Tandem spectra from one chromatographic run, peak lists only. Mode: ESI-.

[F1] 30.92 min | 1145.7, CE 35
886.6 122
976.9 86
982.3 70
1041.3 999
1048.3 156
1075.7 89
1081.3 214
1097.6 94
1098.4 178
1099.1 462
1100.3 79
1106.9 211
1110.0 70
1122.4 118

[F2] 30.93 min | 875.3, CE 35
625.9 51
668.2 74
710.1 249
727.8 999
828.7 852

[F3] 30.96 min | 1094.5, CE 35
1048.3 999

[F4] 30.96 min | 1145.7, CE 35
794.6 119
857.4 135
975.6 95
1002.8 165
1041.3 999
1049.5 113
1051.5 113
1081.6 255
1098.4 858
1099.2 270
1100.5 177
1107.3 146
1108.3 301
1120.1 150

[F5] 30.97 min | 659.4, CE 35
599.3 999
600.4 335

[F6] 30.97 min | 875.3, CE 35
668.2 93
710.0 238
727.8 999
828.7 802

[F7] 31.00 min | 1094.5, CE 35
1048.2 999

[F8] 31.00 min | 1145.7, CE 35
981.3 62
984.0 112
1011.7 90
1041.2 999
1048.5 175
1081.2 267
1081.9 133
1082.9 63
1097.7 88
1098.5 453
1099.4 117
1100.1 114
1107.3 92
1127.3 72

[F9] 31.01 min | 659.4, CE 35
599.3 999
600.3 326

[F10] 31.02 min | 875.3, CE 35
625.8 54
668.2 124
710.0 209
727.8 999
828.1 95
828.8 887

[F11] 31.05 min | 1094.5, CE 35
1046.2 56
1048.2 999

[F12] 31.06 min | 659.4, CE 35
599.3 999
600.3 342

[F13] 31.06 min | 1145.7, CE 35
718.7 91
761.1 69
847.8 121
857.4 69
878.1 106
1041.2 999
1057.2 266
1081.1 260
1081.7 69
1087.1 144
1097.5 166
1099.0 815
1101.9 113
1107.4 154

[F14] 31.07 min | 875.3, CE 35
668.1 95
710.2 166
727.2 70
727.9 999
828.1 99
828.9 814

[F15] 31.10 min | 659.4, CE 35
599.3 999
600.3 360

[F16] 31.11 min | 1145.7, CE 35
901.8 58
940.5 117
964.4 62
1009.6 131
1041.1 999
1063.6 45
1076.3 59
1081.6 277
1097.4 100
1098.1 128
1098.9 619
1099.6 153
1107.4 232
1123.2 107

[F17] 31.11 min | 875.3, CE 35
625.8 54
668.1 125
710.0 228
727.8 999
828.7 886

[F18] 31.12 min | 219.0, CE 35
160.9 999
162.0 44

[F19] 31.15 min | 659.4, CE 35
590.1 40
599.3 999
600.3 367

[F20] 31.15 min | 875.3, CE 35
668.1 83
710.0 266
727.8 999
828.7 848

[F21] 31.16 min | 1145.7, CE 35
767.5 76
793.9 105
886.4 145
925.7 74
1040.8 246
1041.4 999
1047.8 92
1051.5 95
1081.5 335
1096.9 122
1098.4 372
1099.2 347
1107.1 127
1128.1 255

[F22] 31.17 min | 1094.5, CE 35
1047.7 78
1048.3 999

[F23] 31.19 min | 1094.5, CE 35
1048.3 999

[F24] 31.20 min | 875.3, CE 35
625.8 49
668.1 85
710.1 224
727.8 999
828.2 144
828.8 659

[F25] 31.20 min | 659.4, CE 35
599.3 999
600.3 282

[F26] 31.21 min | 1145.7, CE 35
712.7 81
734.0 80
763.6 72
939.2 80
1041.1 999
1047.7 108
1081.3 334
1097.1 193
1097.9 122
1098.6 252
1099.3 476
1102.4 126
1106.3 133
1113.1 96

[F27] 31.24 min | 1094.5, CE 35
1048.3 999

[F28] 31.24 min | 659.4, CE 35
599.3 999
600.3 305

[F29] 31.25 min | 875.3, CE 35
625.8 71
668.2 90
710.0 216
727.7 999
828.7 808

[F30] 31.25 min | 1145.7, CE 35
945.1 147
1007.6 134
1024.7 184
1041.2 999
1048.4 141
1061.8 188
1081.2 217
1096.7 172
1097.8 563
1099.0 633
1099.8 147
1106.6 354
1107.4 591
1110.4 150

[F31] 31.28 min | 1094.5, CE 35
1048.2 999

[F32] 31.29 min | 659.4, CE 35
599.3 999
600.4 352

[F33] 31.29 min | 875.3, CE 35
625.7 52
668.1 73
710.1 246
727.9 999
828.2 201
828.9 636

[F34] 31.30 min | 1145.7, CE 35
804.2 84
1040.3 158
1041.2 999
1053.4 65
1076.3 83
1081.4 421
1097.2 108
1098.3 452
1099.2 311
1106.4 193
1107.4 360
1108.3 191
1116.1 103
1126.4 109

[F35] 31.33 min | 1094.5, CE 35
1048.2 999

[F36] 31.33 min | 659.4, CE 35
599.3 999
600.2 301

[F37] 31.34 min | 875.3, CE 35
625.7 53
668.3 80
710.0 230
727.8 999
828.1 95
828.9 763

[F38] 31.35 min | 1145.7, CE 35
667.9 117
937.0 91
944.6 165
946.5 114
975.4 146
982.5 74
1041.1 999
1081.4 129
1098.3 180
1099.1 551
1106.4 166
1107.3 462
1108.4 196
1115.0 57

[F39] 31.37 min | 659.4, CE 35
599.3 999
600.4 303

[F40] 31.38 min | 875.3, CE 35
668.2 113
710.0 257
727.8 999
828.7 873

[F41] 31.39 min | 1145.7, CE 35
927.0 100
945.6 118
975.4 217
988.4 96
1040.7 174
1041.4 999
1072.6 120
1081.3 394
1097.9 357
1098.8 603
1099.6 222
1100.3 111
1106.5 158
1107.4 280

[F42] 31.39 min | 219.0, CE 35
160.9 999
161.8 55

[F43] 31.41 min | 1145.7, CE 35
946.2 63
975.3 81
1041.3 999
1062.3 60
1081.5 133
1098.4 397
1099.2 339
1100.2 81
1106.3 100
1107.7 273
1108.3 124
1123.9 125
1125.3 105
1126.3 145

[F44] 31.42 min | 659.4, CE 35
599.3 999
600.4 341

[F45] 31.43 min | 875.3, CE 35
668.2 87
710.1 191
727.8 999
828.7 862

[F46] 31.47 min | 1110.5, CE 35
949.3 42
1064.3 999

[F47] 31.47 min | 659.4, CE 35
599.3 999
600.3 381

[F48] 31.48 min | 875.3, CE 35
626.0 57
668.2 93
710.0 237
727.2 84
727.9 999
828.1 81
828.8 832

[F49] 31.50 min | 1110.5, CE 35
1063.7 51
1064.3 999

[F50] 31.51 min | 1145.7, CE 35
539.1 53
631.3 63
931.2 94
1030.8 60
1041.1 999
1041.8 88
1051.5 42
1065.2 49
1081.5 235
1098.7 344
1099.5 107
1101.3 97
1125.9 43

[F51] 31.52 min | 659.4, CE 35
599.3 999
600.3 396

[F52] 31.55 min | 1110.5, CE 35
1064.3 999

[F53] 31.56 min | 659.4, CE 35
599.4 999
600.3 304

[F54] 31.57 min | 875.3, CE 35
668.2 98
710.0 235
727.8 999
828.1 88
828.7 856

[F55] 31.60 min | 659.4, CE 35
599.4 999
600.3 319

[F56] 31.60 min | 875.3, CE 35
668.0 100
710.0 215
727.8 999
828.7 806

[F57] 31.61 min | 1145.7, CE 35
637.1 78
778.2 123
857.2 69
899.1 61
1009.5 73
1040.7 177
1041.3 999
1065.4 108
1070.0 83
1071.7 65
1081.4 248
1097.7 126
1098.9 227
1125.5 60

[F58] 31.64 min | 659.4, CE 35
599.3 999
600.3 299

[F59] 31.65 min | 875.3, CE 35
625.8 40
668.1 89
710.0 262
727.8 999
828.2 165
828.9 714

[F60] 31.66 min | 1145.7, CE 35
922.3 114
925.3 145
970.2 165
991.5 136
1041.1 999
1052.3 151
1063.1 202
1081.6 522
1098.0 508
1099.1 595
1100.1 285
1103.2 132
1125.5 312
1128.3 238

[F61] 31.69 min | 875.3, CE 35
625.7 49
668.1 95
710.0 218
727.8 999
828.2 92
828.8 751

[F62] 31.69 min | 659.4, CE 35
599.3 999
600.3 332

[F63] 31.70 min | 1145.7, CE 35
857.3 112
945.3 224
975.5 155
1001.6 101
1041.2 999
1041.9 197
1081.5 543
1097.9 652
1098.8 591
1100.0 182
1106.4 187
1113.5 120
1126.2 127
1128.1 375

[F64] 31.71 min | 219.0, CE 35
160.9 999
161.8 63
174.9 41

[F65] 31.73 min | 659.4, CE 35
599.3 999
600.3 316

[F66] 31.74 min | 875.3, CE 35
625.7 55
668.1 130
709.9 263
727.8 999
828.7 978

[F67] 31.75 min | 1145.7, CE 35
717.4 73
975.4 79
1041.2 999
1047.1 80
1057.4 70
1081.6 140
1097.6 356
1098.9 326
1099.6 66
1106.5 113
1107.3 258
1109.2 84
1114.2 370
1125.1 78

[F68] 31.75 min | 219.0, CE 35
160.9 999
161.9 50

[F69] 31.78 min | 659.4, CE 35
599.3 999
600.3 376

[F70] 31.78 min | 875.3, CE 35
625.8 55
668.1 98
710.0 246
727.8 999
828.2 137
828.8 736

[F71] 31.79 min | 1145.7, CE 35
946.2 122
974.0 89
1004.1 100
1041.3 948
1062.4 111
1068.4 88
1081.0 154
1081.7 203
1098.8 512
1100.2 121
1106.2 393
1107.3 999
1108.3 348
1109.6 118

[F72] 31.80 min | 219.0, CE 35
160.9 999
161.9 59
174.9 40

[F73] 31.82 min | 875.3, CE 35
625.8 43
668.1 89
710.1 185
727.8 999
828.7 790

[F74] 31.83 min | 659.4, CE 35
599.3 999
600.3 333

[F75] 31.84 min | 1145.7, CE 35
857.5 131
944.2 93
974.2 108
975.2 276
1041.2 999
1081.4 212
1097.5 230
1098.7 607
1106.3 443
1107.3 871
1108.3 263
1108.9 126
1110.0 121
1114.1 96

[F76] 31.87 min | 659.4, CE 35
599.3 999
600.3 340

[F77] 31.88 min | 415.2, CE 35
143.0 85
161.0 61
179.0 956
207.0 999
224.8 282
274.9 150
304.1 774
347.2 99
347.9 651
368.2 49
368.9 519
369.9 103

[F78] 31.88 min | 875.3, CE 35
625.9 45
668.1 106
710.0 237
727.8 999
828.2 114
828.8 753

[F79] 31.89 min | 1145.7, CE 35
878.1 90
944.3 81
945.3 87
975.4 217
1040.9 709
1041.5 222
1081.4 114
1096.1 92
1097.9 239
1098.8 999
1102.0 80
1107.0 310
1108.2 134
1122.9 173

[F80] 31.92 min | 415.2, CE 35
143.0 120
161.1 75
178.9 999
207.0 905
224.9 366
274.8 139
304.1 901
347.9 648
368.9 545
370.1 108

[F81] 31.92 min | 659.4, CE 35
599.4 999
600.4 305

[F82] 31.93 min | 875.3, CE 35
668.1 96
710.1 206
727.8 999
828.1 90
828.8 722

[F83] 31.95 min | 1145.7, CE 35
857.5 139
924.6 186
1001.7 150
1003.4 149
1041.2 999
1061.7 107
1081.2 308
1098.5 328
1099.3 312
1100.3 151
1101.2 121
1104.1 110
1107.0 127
1107.7 126

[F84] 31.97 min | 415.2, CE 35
142.9 71
161.0 109
178.9 999
207.0 717
224.9 398
275.0 112
278.7 51
304.1 820
346.9 54
348.0 528
369.0 595
370.0 106

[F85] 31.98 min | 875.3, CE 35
625.8 42
668.1 88
710.1 228
727.8 999
828.1 119
828.8 710

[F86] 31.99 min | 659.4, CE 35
599.3 999
600.3 360

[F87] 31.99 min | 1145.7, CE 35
901.1 44
926.3 49
937.4 46
1041.3 999
1048.9 52
1081.4 49
1097.7 126
1099.1 392
1109.7 42
1113.4 55
1127.1 45

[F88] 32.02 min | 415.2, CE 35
143.1 54
160.9 56
178.9 726
207.0 924
224.9 347
275.0 143
304.1 999
347.0 107
347.9 684
367.6 56
368.9 339
369.9 121

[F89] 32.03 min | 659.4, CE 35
599.3 999
600.3 305

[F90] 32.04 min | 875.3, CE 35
625.9 43
668.2 114
710.0 235
727.8 999
828.7 854

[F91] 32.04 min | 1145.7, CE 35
728.0 82
857.1 228
873.5 81
946.5 154
960.5 140
979.2 84
1041.1 999
1041.7 112
1081.4 347
1097.3 161
1098.3 255
1099.1 451
1099.9 101
1121.0 181

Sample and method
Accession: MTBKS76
